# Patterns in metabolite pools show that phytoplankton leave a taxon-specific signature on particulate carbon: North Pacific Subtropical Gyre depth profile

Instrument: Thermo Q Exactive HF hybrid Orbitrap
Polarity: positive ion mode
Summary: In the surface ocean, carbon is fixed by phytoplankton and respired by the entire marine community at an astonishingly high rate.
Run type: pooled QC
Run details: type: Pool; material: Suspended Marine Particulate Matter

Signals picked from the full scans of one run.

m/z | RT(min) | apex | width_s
181.128 | 1.10 | 5.8e4 | 2
120.066 | 1.10 | 5.0e4 | 5
338.797 | 1.10 | 3.7e4 | 8
144.014 | 1.10 | 2.7e4 | 3
306.081 | 1.11 | 2.6e5 | 2
186.039 | 1.11 | 2.6e5 | 2
165.065 | 1.11 | 1.7e5 | 2
233.150 | 1.11 | 1.1e5 | 10
166.073 | 1.11 | 6.4e4 | 2
208.021 | 1.11 | 5.5e4 | 2
274.176 | 1.11 | 5.0e4 | 6
303.145 | 1.11 | 4.3e4 | 1
196.046 | 1.11 | 4.1e4 | 2
225.087 | 1.11 | 3.8e4 | 1
112.051 | 1.11 | 8.9e4 | 3
226.119 | 1.11 | 3.3e4 | 2
284.870 | 1.11 | 3.0e4 | 3
245.936 | 1.12 | 2.7e4 | 3
127.125 | 1.12 | 1.1e5 | 2
144.048 | 1.12 | 6.9e4 | 2
173.130 | 1.12 | 6.1e4 | 2
275.110 | 1.12 | 4.6e4 | 5
224.128 | 1.13 | 7.5e4 | 2
234.061 | 1.13 | 7.3e4 | 2
107.050 | 1.13 | 5.5e4 | 3
304.187 | 1.13 | 4.0e4 | 4
332.182 | 1.13 | 3.9e4 | 2
139.982 | 1.13 | 2.8e4 | 2
352.064 | 1.13 | 2.7e4 | 2
213.160 | 1.13 | 2.4e4 | 3
271.227 | 1.13 | 2.4e4 | 11
149.060 | 1.13 | 8.9e4 | 3
131.049 | 1.13 | 6.3e4 | 2
180.575 | 1.13 | 4.9e4 | 8
182.081 | 1.13 | 4.3e4 | 4
256.043 | 1.13 | 3.7e4 | 2
169.067 | 1.13 | 3.4e4 | 6
199.119 | 1.13 | 2.6e4 | 2
210.050 | 1.14 | 1.4e5 | 2
206.139 | 1.14 | 5.5e4 | 2
93.070 | 1.14 | 3.6e4 | 7
230.060 | 1.14 | 3.5e4 | 2
331.198 | 1.14 | 2.3e4 | 3
218.175 | 1.15 | 5.0e4 | 2
201.147 | 1.15 | 4.3e4 | 1
331.073 | 1.15 | 3.6e4 | 5
317.182 | 1.15 | 2.9e4 | 4
408.702 | 1.15 | 2.7e4 | 2
152.995 | 1.15 | 2.3e4 | 5
247.115 | 1.15 | 1.2e5 | 2
267.134 | 1.15 | 3.7e4 | 4
153.128 | 1.15 | 2.7e4 | 13
185.024 | 1.15 | 2.6e4 | 2
144.014 | 1.16 | 2.9e4 | 21
185.154 | 1.16 | 2.8e4 | 91
162.078 | 1.16 | 1.9e5 | 2
307.127 | 1.16 | 1.1e5 | 4
383.064 | 1.16 | 5.3e4 | 3
200.165 | 1.16 | 4.9e4 | 3
381.066 | 1.16 | 4.3e4 | 4
212.134 | 1.16 | 3.6e4 | 2
171.044 | 1.16 | 2.6e4 | 30
188.165 | 1.17 | 4.6e4 | 2
166.061 | 1.17 | 4.5e4 | 2
313.176 | 1.18 | 1.3e5 | 4
210.061 | 1.18 | 5.5e4 | 3
157.122 | 1.18 | 2.4e4 | 10
113.060 | 1.18 | 3.2e5 | 1
99.045 | 1.18 | 2.9e5 | 1
130.086 | 1.18 | 2.7e5 | 1
109.029 | 1.18 | 2.5e5 | 1
210.059 | 1.18 | 2.2e5 | 204
110.061 | 1.18 | 2.2e5 | 1
170.027 | 1.18 | 2.2e5 | 6
123.056 | 1.18 | 2.0e5 | 23
187.060 | 1.18 | 2.0e5 | 2
98.061 | 1.18 | 1.8e5 | 1
112.076 | 1.18 | 1.7e5 | 1
115.039 | 1.18 | 1.3e5 | 1
230.085 | 1.18 | 1.2e5 | 2
96.045 | 1.18 | 1.2e5 | 1
216.096 | 1.18 | 9.9e4 | 9
128.071 | 1.18 | 9.0e4 | 2
226.053 | 1.18 | 8.9e4 | 142
114.055 | 1.18 | 8.2e4 | 21
145.050 | 1.18 | 7.3e4 | 2
112.040 | 1.18 | 6.6e4 | 2
101.060 | 1.18 | 6.2e4 | 8
139.087 | 1.18 | 5.9e4 | 4
139.076 | 1.18 | 5.5e4 | 24
125.060 | 1.18 | 5.4e4 | 8
130.050 | 1.18 | 4.9e4 | 10
97.029 | 1.18 | 4.9e4 | 6
214.115 | 1.18 | 4.8e4 | 15
153.091 | 1.18 | 4.7e4 | 154
123.081 | 1.18 | 3.6e4 | 136
283.263 | 1.18 | 3.6e4 | 153
155.070 | 1.18 | 3.5e4 | 3
121.065 | 1.18 | 3.3e4 | 4
169.086 | 1.18 | 3.2e4 | 8
157.086 | 1.18 | 3.0e4 | 4
151.075 | 1.18 | 3.0e4 | 12
144.138 | 1.18 | 2.5e4 | 4
135.081 | 1.18 | 2.5e4 | 1
298.042 | 1.18 | 2.4e4 | 7
181.122 | 1.18 | 2.3e4 | 10
183.102 | 1.18 | 2.3e4 | 3
129.091 | 1.18 | 2.2e4 | 5
269.113 | 1.19 | 6.4e4 | 3
305.121 | 1.19 | 6.1e4 | 2
175.119 | 1.19 | 3.1e4 | 8
213.160 | 1.19 | 2.4e4 | 13
149.941 | 1.19 | 8.9e4 | 138
175.913 | 1.19 | 2.4e4 | 3
180.052 | 1.20 | 1.3e5 | 3
198.062 | 1.20 | 1.2e5 | 3
181.060 | 1.20 | 8.2e4 | 2
187.094 | 1.20 | 7.4e4 | 2
294.145 | 1.20 | 6.5e4 | 3
204.049 | 1.20 | 4.9e4 | 2
118.069 | 1.20 | 4.1e4 | 7
171.063 | 1.20 | 3.2e4 | 6
169.122 | 1.20 | 2.6e4 | 2
322.188 | 1.20 | 1.3e5 | 3
239.103 | 1.20 | 5.9e4 | 4
214.058 | 1.20 | 4.5e4 | 2
262.008 | 1.20 | 3.2e4 | 2
151.938 | 1.20 | 2.9e4 | 83
181.097 | 1.21 | 4.3e4 | 2
170.047 | 1.21 | 2.2e4 | 10
172.009 | 1.22 | 2.4e4 | 7
259.202 | 1.22 | 1.5e5 | 3
275.075 | 1.22 | 9.3e4 | 3
135.102 | 1.22 | 2.8e4 | 2
296.124 | 1.22 | 2.8e4 | 3
238.144 | 1.22 | 2.4e4 | 2
265.122 | 1.22 | 2.4e4 | 6
284.870 | 1.22 | 2.3e4 | 6
119.061 | 1.23 | 1.5e5 | 5
176.103 | 1.23 | 2.3e4 | 4
235.100 | 1.24 | 3.7e4 | 1
213.284 | 1.24 | 2.3e4 | 2
244.856 | 1.24 | 2.3e4 | 3
201.073 | 1.25 | 8.3e4 | 3
359.229 | 1.25 | 5.9e4 | 4
223.058 | 1.25 | 3.3e4 | 3
169.067 | 1.25 | 2.6e4 | 5
165.046 | 1.25 | 2.5e4 | 7
135.044 | 1.25 | 2.6e4 | 2
296.606 | 1.26 | 1.9e5 | 3
253.118 | 1.26 | 8.1e4 | 4
331.198 | 1.26 | 2.6e4 | 4
288.203 | 1.26 | 3.5e4 | 6
135.117 | 1.26 | 2.3e4 | 5
269.063 | 1.26 | 2.3e4 | 3
201.147 | 1.27 | 7.6e4 | 3
122.569 | 1.27 | 3.9e4 | 2
138.092 | 1.27 | 3.7e4 | 3
205.107 | 1.27 | 3.0e4 | 2
111.061 | 1.28 | 6.6e4 | 4
185.066 | 1.28 | 5.7e4 | 2
268.176 | 1.28 | 5.5e4 | 4
119.050 | 1.28 | 3.7e4 | 4
203.077 | 1.28 | 3.6e4 | 2
226.093 | 1.28 | 3.4e4 | 2
223.118 | 1.28 | 4.8e4 | 4
274.176 | 1.28 | 2.9e4 | 4
183.113 | 1.28 | 2.6e4 | 2
310.140 | 1.29 | 4.4e4 | 7
238.130 | 1.29 | 2.7e4 | 8
283.129 | 1.29 | 6.0e4 | 3
169.067 | 1.30 | 3.1e4 | 2
316.777 | 1.30 | 2.6e4 | 6
133.927 | 1.30 | 2.3e4 | 7
275.110 | 1.31 | 2.1e5 | 3
216.096 | 1.31 | 9.2e4 | 7
174.149 | 1.31 | 6.5e4 | 2
143.107 | 1.31 | 5.4e4 | 8
194.066 | 1.31 | 2.3e4 | 3
122.037 | 1.31 | 2.1e5 | 4
124.034 | 1.31 | 5.8e4 | 4
183.100 | 1.31 | 5.8e4 | 4
256.176 | 1.31 | 3.5e4 | 2
199.094 | 1.31 | 2.5e4 | 2
125.108 | 1.31 | 2.5e4 | 4
284.207 | 1.32 | 3.4e5 | 2
305.121 | 1.32 | 1.6e5 | 5
287.110 | 1.32 | 6.4e4 | 5
304.187 | 1.32 | 2.9e4 | 5
288.192 | 1.32 | 2.8e4 | 5
169.066 | 1.32 | 2.8e4 | 4
298.186 | 1.32 | 2.4e4 | 3
268.104 | 1.32 | 1.4e5 | 2
290.086 | 1.32 | 1.4e5 | 2
180.575 | 1.32 | 4.7e4 | 4
239.917 | 1.32 | 2.5e4 | 8
185.024 | 1.32 | 2.4e4 | 18
201.110 | 1.33 | 8.4e4 | 3
223.108 | 1.33 | 4.8e4 | 2
213.196 | 1.33 | 2.6e4 | 1
141.102 | 1.33 | 2.2e4 | 20
231.120 | 1.33 | 7.2e4 | 3
246.054 | 1.33 | 3.5e4 | 2
156.014 | 1.33 | 2.2e4 | 2
201.147 | 1.34 | 8.6e4 | 3
288.203 | 1.34 | 5.8e4 | 3
211.132 | 1.35 | 4.1e4 | 1
165.070 | 1.35 | 2.6e4 | 30
311.124 | 1.35 | 1.1e5 | 4
232.155 | 1.35 | 9.3e4 | 5
321.152 | 1.35 | 5.2e4 | 5
263.050 | 1.35 | 2.6e4 | 21
169.123 | 1.35 | 2.3e4 | 10
159.936 | 1.35 | 2.3e4 | 11
213.185 | 1.36 | 2.2e4 | 22
216.096 | 1.36 | 9.3e4 | 8
315.046 | 1.36 | 3.8e4 | 4
176.103 | 1.36 | 2.7e4 | 8
120.033 | 1.36 | 2.6e4 | 7
118.992 | 1.36 | 2.2e4 | 12
127.050 | 1.37 | 3.2e5 | 3
311.073 | 1.37 | 7.6e4 | 2
265.080 | 1.37 | 7.4e4 | 2
174.064 | 1.37 | 4.9e4 | 2
323.038 | 1.37 | 3.6e4 | 2
226.137 | 1.37 | 3.5e4 | 2
159.560 | 1.37 | 2.7e4 | 30
359.181 | 1.37 | 2.6e4 | 3
287.062 | 1.37 | 2.5e4 | 2
143.082 | 1.38 | 2.3e5 | 4
193.013 | 1.38 | 9.1e4 | 5
180.575 | 1.38 | 5.0e4 | 4
97.040 | 1.38 | 4.7e4 | 8
162.556 | 1.38 | 4.5e4 | 1
214.115 | 1.38 | 4.3e4 | 7
292.030 | 1.38 | 3.2e4 | 3
329.538 | 1.38 | 2.7e4 | 1
104.908 | 1.38 | 2.2e4 | 25
288.142 | 1.38 | 2.6e5 | 2
208.133 | 1.38 | 2.5e5 | 3
266.160 | 1.38 | 1.4e5 | 2
178.073 | 1.38 | 6.6e4 | 2
279.084 | 1.38 | 4.5e4 | 4
169.066 | 1.38 | 3.0e4 | 17
289.126 | 1.39 | 1.3e5 | 4
237.124 | 1.39 | 8.5e4 | 5
281.840 | 1.39 | 6.5e4 | 3
138.092 | 1.39 | 2.4e4 | 1
172.170 | 1.39 | 2.3e4 | 8
169.067 | 1.40 | 3.8e4 | 20
237.087 | 1.40 | 3.3e4 | 2
105.070 | 1.40 | 3.1e4 | 13
216.096 | 1.41 | 8.8e4 | 11
285.145 | 1.41 | 4.1e4 | 2
118.069 | 1.41 | 3.7e4 | 10
211.132 | 1.41 | 2.6e4 | 2
255.988 | 1.41 | 2.4e4 | 7
129.091 | 1.41 | 2.3e4 | 4
196.048 | 1.41 | 2.5e4 | 11
345.202 | 1.42 | 6.9e4 | 5
180.575 | 1.42 | 5.4e4 | 13
375.224 | 1.42 | 2.8e4 | 2
319.137 | 1.42 | 2.5e4 | 4
466.738 | 1.42 | 3.1e4 | 2
155.070 | 1.42 | 2.8e4 | 19
206.140 | 1.42 | 2.8e4 | 6
213.160 | 1.43 | 2.7e4 | 12
359.229 | 1.43 | 2.6e4 | 2
316.978 | 1.43 | 2.2e4 | 12
153.102 | 1.43 | 7.3e4 | 4
229.658 | 1.43 | 4.3e4 | 4
332.218 | 1.43 | 3.2e4 | 8
210.061 | 1.43 | 2.7e4 | 2
164.136 | 1.43 | 2.2e4 | 2
170.041 | 1.44 | 2.4e4 | 9
144.138 | 1.45 | 4.9e4 | 4
360.213 | 1.45 | 2.8e4 | 4
153.128 | 1.45 | 2.4e4 | 11
267.656 | 1.46 | 2.4e4 | 2
399.347 | 1.46 | 2.3e4 | 17
246.037 | 1.47 | 9.4e4 | 2
170.081 | 1.47 | 6.1e4 | 4
230.060 | 1.47 | 4.8e4 | 3
226.137 | 1.47 | 3.2e4 | 5
125.108 | 1.47 | 2.6e4 | 14
172.590 | 1.48 | 3.6e4 | 2
248.132 | 1.48 | 3.6e4 | 5
253.118 | 1.50 | 1.7e5 | 5
204.136 | 1.50 | 3.9e4 | 3
151.098 | 1.50 | 3.1e4 | 19
143.030 | 1.50 | 2.8e4 | 26
302.208 | 1.50 | 2.5e4 | 6
229.155 | 1.51 | 7.6e4 | 9
231.120 | 1.51 | 3.4e4 | 2
139.123 | 1.51 | 2.7e4 | 3
260.197 | 1.51 | 2.6e4 | 9
120.033 | 1.51 | 2.5e4 | 5
118.123 | 1.51 | 4.1e4 | 2
354.089 | 1.51 | 3.3e4 | 36
286.128 | 1.52 | 3.3e4 | 5
201.110 | 1.52 | 1.1e5 | 3
181.128 | 1.52 | 4.2e4 | 2
180.136 | 1.52 | 3.9e4 | 3
171.124 | 1.52 | 2.3e4 | 8
155.993 | 1.52 | 2.3e4 | 2
223.108 | 1.53 | 1.5e5 | 5
389.240 | 1.53 | 2.5e4 | 3
283.087 | 1.54 | 3.4e4 | 2
280.129 | 1.54 | 5.5e4 | 6
212.078 | 1.55 | 4.6e4 | 2
137.060 | 1.55 | 3.3e4 | 93
195.075 | 1.55 | 2.7e4 | 2
194.068 | 1.56 | 1.1e5 | 3
231.171 | 1.57 | 2.5e5 | 6
294.179 | 1.57 | 1.9e5 | 3
222.663 | 1.57 | 3.0e4 | 2
185.079 | 1.57 | 2.7e4 | 2
281.113 | 1.57 | 2.4e4 | 4
303.105 | 1.58 | 1.1e5 | 7
265.669 | 1.58 | 3.5e4 | 3
302.208 | 1.58 | 3.0e4 | 3
213.284 | 1.58 | 2.5e4 | 16
117.055 | 1.58 | 1.7e5 | 3
171.099 | 1.58 | 1.2e5 | 3
299.258 | 1.58 | 2.3e4 | 6
155.993 | 1.59 | 3.0e4 | 5
393.291 | 1.59 | 2.9e4 | 41
125.082 | 1.59 | 2.8e4 | 201
207.029 | 1.59 | 2.7e4 | 4
101.035 | 1.59 | 2.4e4 | 2
113.097 | 1.60 | 2.6e4 | 6
213.078 | 1.60 | 2.2e4 | 3
204.136 | 1.61 | 5.5e4 | 2
137.988 | 1.61 | 2.4e4 | 33
117.960 | 1.61 | 2.4e4 | 180
152.042 | 1.61 | 2.3e4 | 5
145.061 | 1.61 | 1.4e5 | 8
161.081 | 1.61 | 9.8e4 | 3
310.186 | 1.61 | 8.5e4 | 3
180.575 | 1.61 | 4.5e4 | 3
344.192 | 1.61 | 4.1e4 | 4
356.192 | 1.61 | 3.2e4 | 2
214.900 | 1.61 | 2.5e4 | 16
93.070 | 1.61 | 2.5e4 | 11
99.045 | 1.62 | 3.1e5 | 4
305.100 | 1.62 | 3.1e5 | 3
136.074 | 1.62 | 3.8e4 | 5
328.197 | 1.62 | 3.8e4 | 3
273.095 | 1.62 | 3.6e4 | 3
351.213 | 1.62 | 2.8e4 | 1
126.055 | 1.62 | 2.6e4 | 26
333.116 | 1.62 | 2.4e4 | 2
105.070 | 1.62 | 2.4e4 | 8
216.096 | 1.62 | 9.3e4 | 2
347.131 | 1.62 | 8.3e4 | 3
153.049 | 1.62 | 7.6e4 | 3
321.116 | 1.62 | 6.6e4 | 4
311.108 | 1.62 | 4.9e4 | 3
287.110 | 1.62 | 3.7e4 | 6
222.658 | 1.62 | 3.0e4 | 52
217.092 | 1.62 | 3.0e4 | 4
185.024 | 1.62 | 2.8e4 | 10
328.233 | 1.63 | 2.1e5 | 3
237.124 | 1.63 | 2.0e5 | 4
300.202 | 1.63 | 1.6e5 | 3
167.107 | 1.63 | 4.0e4 | 165
300.165 | 1.63 | 3.8e4 | 3
133.086 | 1.63 | 3.4e4 | 9
321.131 | 1.63 | 3.1e4 | 2
331.073 | 1.63 | 2.8e4 | 41
185.041 | 1.63 | 2.4e4 | 10
216.095 | 1.63 | 9.9e4 | 6
157.086 | 1.63 | 3.2e4 | 38
126.972 | 1.63 | 2.8e4 | 200
195.075 | 1.63 | 2.5e4 | 2
294.145 | 1.64 | 7.1e4 | 5
166.086 | 1.64 | 3.5e4 | 14
136.076 | 1.64 | 2.3e4 | 3
142.123 | 1.64 | 2.2e4 | 8
180.575 | 1.65 | 4.8e4 | 2
267.134 | 1.65 | 1.1e5 | 5
319.137 | 1.65 | 1.0e5 | 3
197.154 | 1.65 | 2.7e4 | 110
297.155 | 1.65 | 2.7e4 | 2
397.180 | 1.66 | 2.9e4 | 2
188.564 | 1.66 | 2.6e4 | 23
153.102 | 1.66 | 2.4e4 | 9
100.059 | 1.66 | 2.4e4 | 6
302.196 | 1.67 | 9.9e4 | 3
349.147 | 1.67 | 6.1e4 | 6
249.674 | 1.67 | 3.2e4 | 5
177.055 | 1.67 | 2.4e4 | 4
135.117 | 1.67 | 2.3e4 | 137
144.138 | 1.67 | 2.2e4 | 3
259.115 | 1.68 | 1.8e5 | 3
282.191 | 1.68 | 3.5e4 | 3
133.927 | 1.68 | 2.5e4 | 21
219.123 | 1.68 | 3.6e4 | 3
137.108 | 1.68 | 3.3e4 | 151
263.051 | 1.68 | 2.3e4 | 13
